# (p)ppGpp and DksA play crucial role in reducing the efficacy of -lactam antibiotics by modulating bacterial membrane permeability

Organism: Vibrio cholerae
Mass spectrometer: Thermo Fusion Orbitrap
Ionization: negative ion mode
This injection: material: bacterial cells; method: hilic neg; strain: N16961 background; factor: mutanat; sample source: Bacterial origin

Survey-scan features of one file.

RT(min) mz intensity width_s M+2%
7.89 296.9269 6.7e3 21 -
7.89 466.8965 6.6e3 30 -
7.89 356.8905 5.4e3 19 -
7.89 241.1810 5.1e3 19 -
7.89 378.8723 4.7e3 43 -
7.92 374.2451 3.6e4 264 -
7.92 442.9354 1.7e4 50 -
7.92 118.9516 1.5e4 37 -
7.92 400.9249 1.4e4 41 -
7.92 113.0242 1.1e4 140 -
7.92 564.8738 5.4e3 46 -
7.92 338.9372 5.0e3 37 -
7.92 516.9254 4.9e3 39 -
7.92 482.8707 4.9e3 69 -
7.95 157.1233 3.0e4 136 -
7.95 238.9108 2.8e4 67 -
7.95 502.8915 7.8e3 25 -
7.95 535.0849 7.4e3 18 -
7.95 338.9426 6.8e3 44 -
7.95 278.9034 5.7e3 46 -
7.95 346.0560 5.0e3 106 -
7.95 662.8250 4.5e3 12 -
7.98 500.8939 1.4e4 41 -
7.98 434.9224 1.3e4 48 -
7.98 184.9856 8.2e3 74 -
7.98 558.8537 6.0e3 39 -
7.98 346.9284 5.7e3 179 -
7.98 524.8554 5.6e3 30 -
7.98 416.8474 5.0e3 16 -
7.98 486.9175 4.8e3 23 -
8.01 92.9278 4.0e4 37 -
8.01 598.8713 1.3e4 37 -
8.01 119.9468 1.2e4 57 -
8.01 240.9080 8.2e3 51 -
8.01 458.8836 8.0e3 43 -
8.01 680.8745 7.8e3 28 -
8.01 646.8771 6.7e3 34 -
8.01 322.9111 6.4e3 44 -
8.01 394.9042 6.3e3 32 -
8.01 540.8867 6.1e3 42 -
8.04 336.9453 1.7e4 48 -
8.04 320.9140 1.6e4 42 -
8.04 580.9053 7.3e3 58 -
8.04 412.8753 5.3e3 19 -
8.04 478.8468 5.3e3 21 -
8.04 646.7936 5.1e3 39 -
8.04 560.8501 4.6e3 21 -
8.07 418.8909 1.4e4 48 -
8.07 498.9021 8.2e3 37 -
8.07 314.8979 5.9e3 55 -
8.07 696.8489 5.5e3 37 -
8.07 516.8424 5.4e3 23 -
8.07 270.2158 5.3e3 28 -
8.07 638.8065 4.9e3 39 -
8.07 576.8244 4.6e3 25 -
8.09 312.9008 7.2e3 39 -
8.09 600.8688 4.9e3 18 -
8.12 89.0242 4.6e4 41 -
8.12 376.8805 7.9e3 48 -
8.12 298.9318 7.8e3 50 -
8.12 614.8456 7.4e3 104 -
8.12 574.8275 6.3e3 25 -
8.12 540.8295 5.8e3 46 -
8.12 476.8495 5.0e3 35 -
8.12 315.1332 4.5e3 7 -
8.15 98.9667 4.4e4 32 -
8.15 434.2663 4.1e4 287 -
8.15 144.1109 3.2e4 28 -
8.15 540.9126 1.1e4 69 -
8.15 492.8234 8.2e3 21 -
8.15 180.8399 8.1e3 25 -
8.15 420.8885 6.1e3 48 -
8.15 556.8607 5.9e3 48 -
8.15 338.9890 4.9e3 129 -
8.18 94.9249 2.8e4 142 -
8.18 376.9637 1.8e4 112 -
8.18 318.9218 1.6e4 78 -
8.18 622.9157 1.0e4 50 -
8.18 474.9408 9.1e3 135 -
8.18 302.8905 8.0e3 69 -
8.18 426.0225 6.9e3 92 -
8.18 638.8636 6.8e3 34 -
8.18 590.8020 6.6e3 32 -
8.18 410.8779 6.4e3 44 -
8.18 141.0920 5.6e3 335 -
8.18 494.8209 4.9e3 80 -
8.18 157.0513 4.4e3 18 -
8.21 360.9324 2.9e4 87 -
8.21 336.8880 2.0e4 113 -
8.21 417.3225 1.7e4 212 -
8.21 132.8677 9.4e3 170 -
8.21 622.8327 6.1e3 43 -
8.21 159.9652 6.1e3 43 -
8.21 122.0358 4.7e3 25 -
8.21 296.8746 4.4e3 55 -
8.21 458.8262 4.4e3 23 -
8.24 134.8945 3.2e4 421 -
8.24 338.8853 1.0e4 106 -
8.24 390.2945 9.8e3 104 -
8.24 474.8574 8.6e3 32 -
8.24 436.8625 7.2e3 133 -
8.24 134.8647 5.6e3 175 -
8.24 436.9198 5.0e3 37 -
8.24 127.0763 5.0e3 90 -
8.24 296.8695 4.8e3 58 -
8.24 264.9137 4.8e3 46 -
8.24 326.1880 4.7e3 37 -
8.24 135.0309 4.6e3 34 -
8.24 362.9305 4.5e3 37 -
8.24 490.9149 4.5e3 21 -
8.27 117.0192 2.6e4 243 -
8.27 159.1138 1.6e4 9 -
8.27 458.9095 1.3e4 172 -
8.27 256.9394 5.7e3 69 -
8.30 134.0471 4.5e4 92 -
8.30 254.9421 1.4e4 103 -
8.30 516.8679 1.1e4 73 -
8.30 387.2755 8.8e3 81 -
8.30 296.9528 7.3e3 87 -
8.30 518.8655 6.3e3 74 -
8.30 314.8407 6.3e3 142 -
8.30 572.8347 6.2e3 41 -
8.30 154.9282 6.0e3 44 -
8.30 211.1340 5.0e3 12 -
8.30 221.0667 4.4e3 53 -
8.33 394.8463 8.4e3 50 -
8.33 71.0136 7.4e3 218 -
8.33 662.8511 6.1e3 37 -
8.33 556.8033 6.0e3 53 -
8.33 505.9889 5.3e3 34 -
8.33 140.9191 4.6e3 19 -
8.33 654.8376 4.4e3 25 -
8.36 435.2697 1.3e4 133 -
8.36 416.8989 9.3e3 142 -
8.36 220.8873 6.8e3 94 -
8.36 191.0197 5.9e3 174 -
8.36 274.8874 4.9e3 64 -
8.36 532.8993 4.5e3 53 -
8.36 215.0328 4.4e3 83 -
8.36 452.8942 4.4e3 19 -
8.39 92.9278 3.5e4 7 -
8.39 434.8647 1.2e4 154 -
8.39 294.8773 9.1e3 80 -
8.39 314.9059 7.1e3 34 -
8.39 596.8792 5.1e3 81 -
8.42 354.9167 6.9e3 96 -
8.42 396.8438 6.1e3 62 -
8.42 158.0821 5.4e3 207 -
8.45 154.0621 8.5e3 115 -
8.45 214.8663 8.0e3 89 -
8.45 108.0210 4.6e3 62 -
8.48 133.0141 2.2e4 140 -
8.48 178.8429 1.4e4 218 -
8.48 352.9192 1.3e4 133 -
8.48 232.9755 8.0e3 186 -
8.48 246.0499 7.9e3 16 -
8.48 143.9155 6.5e3 27 -
8.48 194.9059 6.2e3 81 -
8.48 130.0508 6.1e3 60 -
8.48 158.1266 5.1e3 12 -
8.48 87.0198 4.6e3 55 -
8.51 243.0754 4.9e4 12 -
8.51 203.0569 4.0e4 12 -
8.51 230.0759 1.8e4 14 -
8.51 185.0908 1.2e4 14 -
8.51 313.1860 8.4e3 9 -
8.51 213.0857 6.5e3 18 -
8.51 325.0787 6.0e3 7 -
8.51 245.0547 5.6e3 14 -
8.51 229.0597 5.5e3 9 -
8.51 412.8828 4.4e3 12 -
8.51 157.0516 4.3e3 25 -
8.54 219.0309 2.2e4 12 -
8.54 205.0539 1.4e4 12 -
8.54 180.8399 8.7e3 11 -
8.54 78.9187 7.0e3 128 -
8.54 229.0807 5.7e3 12 -
8.54 100.0038 5.3e3 60 -
8.54 227.9829 4.8e3 143 -
8.54 270.2158 4.3e3 41 -
8.57 146.0951 8.0e3 11 -
8.57 202.9605 6.6e3 18 -
8.57 221.0280 6.5e3 18 -
8.57 156.0777 5.2e3 9 -
8.57 548.7904 4.4e3 60 -
8.60 131.0824 5.1e4 14 -
8.60 271.0816 1.6e4 14 -
8.60 159.9922 6.3e3 57 -
8.60 353.0847 6.1e3 12 -
8.60 225.1861 5.6e3 239 -
8.60 147.0297 5.3e3 50 -
8.60 568.8191 4.5e3 11 -
8.60 115.0035 4.5e3 48 -
8.60 128.9594 4.4e3 43 -
8.63 255.1076 2.5e4 11 -
8.63 231.0631 1.4e4 14 -
8.63 247.0371 7.3e3 18 -
8.63 177.0920 5.8e3 69 -
8.63 213.1860 5.5e3 133 -
8.66 282.2522 7.6e3 101 -
8.66 205.1598 7.2e3 113 -
8.66 230.1511 6.4e3 7 -
8.66 141.0376 4.4e3 27 -
8.69 92.9278 3.8e4 60 -
8.69 392.8545 8.5e3 124 -
8.69 135.0310 5.4e3 32 -
8.69 394.9298 5.1e3 87 -
8.69 222.7914 4.8e3 37 -
8.71 228.2051 1.6e4 324 -
8.71 279.2331 5.9e3 191 -
8.71 96.9219 5.8e3 112 -
8.71 220.7929 5.0e3 64 -
8.71 406.9495 4.8e3 53 -
8.71 143.9784 4.7e3 48 -
8.71 362.9306 4.6e3 39 -
8.71 420.8887 4.3e3 32 -
8.74 372.8645 4.4e3 27 -
8.77 169.8746 8.3e3 74 -
8.77 123.0086 4.6e3 71 -
8.80 278.9293 4.3e4 419 -
8.80 247.1705 1.7e4 354 -
8.80 428.8491 5.3e3 140 -
8.80 396.9089 5.2e3 101 -
8.83 312.8435 8.5e3 108 -
8.83 426.8518 6.7e3 74 -
8.83 492.8237 4.6e3 25 -
8.83 450.8133 4.3e3 14 -
8.86 241.2174 1.1e4 200 -
8.86 130.9571 5.0e3 30 -
8.89 115.0399 3.4e4 104 -
8.89 400.8675 7.9e3 99 -
8.92 450.8963 1.0e4 120 -
8.92 328.8748 8.1e3 64 -
8.92 125.9000 4.7e3 25 -
8.95 394.8525 5.5e3 43 -
8.95 498.8447 5.5e3 57 -
8.95 592.7980 4.6e3 28 -
8.98 236.9186 2.2e4 250 -
8.98 176.8433 1.4e4 340 -
8.98 178.8404 9.9e3 177 -
8.98 280.9274 7.5e3 165 -
8.98 330.8720 5.6e3 136 -
8.98 339.2002 5.5e3 143 -
8.98 157.0518 5.2e3 25 -
8.98 466.7870 4.9e3 71 -
8.98 135.8947 4.7e3 35 -
9.01 130.0872 2.1e4 486 -
9.01 318.8644 8.0e3 161 -
9.01 508.7976 6.2e3 87 -
9.01 230.8976 5.8e3 113 -
9.01 326.1879 5.7e3 117 -
9.01 120.0565 4.7e3 19 -
9.07 118.9694 4.5e4 66 -
9.07 101.0242 3.9e4 71 -
9.07 708.2282 7.1e3 16 -
9.07 171.0661 5.3e3 106 -
9.07 327.1331 5.1e3 23 -
9.07 336.8937 4.4e3 220 -
9.10 98.9667 5.7e4 124 -
9.10 410.8203 7.1e3 55 -
9.10 135.0310 4.6e3 11 -
9.13 89.0242 5.3e4 51 -
9.13 87.0198 4.7e3 74 -
9.13 108.0213 4.6e3 23 -
9.13 622.9158 4.5e3 18 -
9.13 155.0461 4.3e3 12 -
9.16 412.8178 5.9e3 48 -
9.19 490.8316 6.4e3 166 -
9.19 85.0293 5.3e3 227 -
9.19 211.1340 4.3e3 27 -
9.22 514.8759 6.8e3 101 -
9.22 113.0606 6.1e3 197 -
9.22 238.9683 5.4e3 30 -
9.22 128.9594 4.9e3 64 -
9.22 114.0559 4.8e3 21 -
9.22 111.0086 4.6e3 35 -
9.25 89.0242 5.3e4 7 -
9.25 116.0715 1.7e4 732 -
9.25 334.8958 1.6e4 349 -
9.25 608.7723 6.1e3 99 -
9.25 151.0512 5.0e3 69 -
9.30 230.8403 1.1e4 161 -
9.30 426.7943 8.0e3 211 -
9.30 290.8614 5.2e3 170 -
9.30 418.3259 4.6e3 14 -
9.33 624.7463 6.2e3 18 -
9.33 144.0664 5.2e3 104 -
9.36 254.8848 3.1e4 351 -
9.36 272.9135 6.6e3 69 -
9.36 632.8168 5.7e3 27 -
9.39 89.0242 5.1e4 21 -
9.39 412.8829 6.5e3 80 -
9.39 236.9713 5.9e3 103 -
9.42 588.8086 5.8e3 234 -
9.42 125.8994 4.6e3 76 -
9.42 380.8895 4.5e3 138 -
9.45 108.9018 3.5e4 74 -
9.45 534.8395 7.8e3 126 -
9.48 354.8594 1.3e4 301 -
9.48 135.0310 4.7e3 21 -
9.51 180.8400 9.5e3 55 -
9.51 154.9472 4.9e3 103 -
9.51 474.8001 4.4e3 35 -
9.54 548.8735 5.2e3 83 -
9.57 510.7948 7.6e3 115 -
9.57 164.0209 7.0e3 282 -
9.60 556.8865 8.8e3 149 -
9.60 242.9855 8.6e3 124 -
9.60 111.0086 4.5e3 58 -
9.63 212.8741 8.8e3 177 -
9.63 306.7702 4.7e3 67 -
9.66 311.1689 3.1e4 363 -
9.66 606.7759 5.7e3 113 -
9.66 129.0192 5.3e3 218 -
9.66 202.9604 4.7e3 44 -
9.69 92.9278 3.2e4 28 -
9.69 106.0409 1.7e4 296 -
9.69 108.0202 4.3e3 81 -
9.72 89.0242 5.2e4 11 -
9.72 115.0399 3.6e4 78 -
9.72 170.9021 6.2e3 135 -
9.72 352.2132 5.0e3 174 -
9.75 312.9268 5.4e3 175 -
9.75 183.1026 4.4e3 67 -
9.78 177.0920 5.6e3 66 -
9.81 161.9445 4.3e3 50 -
9.84 134.0471 4.4e4 14 -
9.84 378.8856 7.6e3 115 -
9.84 630.8194 7.5e3 85 -
9.84 220.7929 5.1e3 50 -
9.84 145.0505 5.0e3 7 -
9.84 224.7904 4.5e3 12 -
9.87 294.9605 1.9e4 540 -
9.90 408.8284 9.6e3 313 -
9.90 452.8365 8.4e3 280 -
9.90 482.7609 4.6e3 19 -
9.90 410.8266 4.5e3 25 -
9.92 325.1845 2.1e4 299 -
9.92 297.1532 1.6e4 276 -
9.92 246.8716 7.7e3 199 -
9.95 158.9700 2.8e4 120 -
9.95 450.8386 1.3e4 513 -
9.95 257.2400 5.5e3 19 -
9.95 688.7804 4.6e3 25 -
9.98 346.8460 9.2e3 147 -
10.01 118.9694 3.6e4 122 -
10.01 410.8199 7.2e3 18 -
10.01 514.8186 4.7e3 73 -
10.04 128.0352 1.5e4 752 -
10.04 143.9154 4.4e3 39 -
10.10 151.0511 4.5e3 18 -
10.13 532.8419 1.1e4 214 -
10.13 654.8637 6.7e3 11 -
10.13 362.8908 4.6e3 58 -
10.16 135.0310 6.3e3 51 -
10.16 264.9136 5.1e3 131 -
10.16 120.0565 4.3e3 64 -
10.19 330.8147 9.3e3 294 -
10.19 530.8500 5.0e3 67 -
10.19 172.1060 4.8e3 14 -
10.22 352.8619 2.3e4 457 -
10.22 161.0454 1.0e4 159 -
10.22 432.8154 5.4e3 46 -
10.25 134.0471 4.5e4 28 -
10.25 112.0232 5.7e3 230 -
10.25 164.0352 4.8e3 12 -
10.25 140.0352 4.5e3 131 -
10.28 108.0215 4.8e3 51 -
10.31 256.8821 1.2e4 182 -
10.31 330.8798 5.4e3 71 -
10.31 86.0245 5.2e3 21 -
10.31 139.0512 4.8e3 64 -
10.34 265.1481 6.3e3 220 -
10.34 304.7730 5.0e3 35 -
10.34 155.0713 4.9e3 202 -
10.34 213.1861 4.5e3 83 -
10.37 648.7908 5.6e3 32 -
10.37 134.0358 4.9e3 44 -
10.37 157.0516 4.8e3 44 -
10.37 141.0556 4.6e3 64 -
10.40 382.8865 5.2e3 83 -
10.40 132.0566 5.2e3 32 -
10.40 384.7839 4.4e3 78 -
10.40 608.7722 4.3e3 14 -
10.43 310.8513 1.2e4 285 -
10.43 624.7462 5.2e3 193 -
10.46 270.9161 1.6e4 541 -
10.46 380.8895 6.4e3 89 -
10.46 392.7971 5.7e3 225 -
10.46 146.0457 5.2e3 50 -
10.46 200.0632 5.0e3 12 -
10.46 114.0559 4.9e3 304 -
10.46 161.9445 4.8e3 30 -
10.52 101.0242 4.2e4 97 -
10.52 490.9148 8.0e3 207 -
10.52 312.8488 6.3e3 188 -
10.52 151.0511 5.4e3 23 -
10.54 444.9412 5.3e3 35 -
10.54 96.9599 4.5e3 126 -
10.57 376.9063 2.4e4 512 -
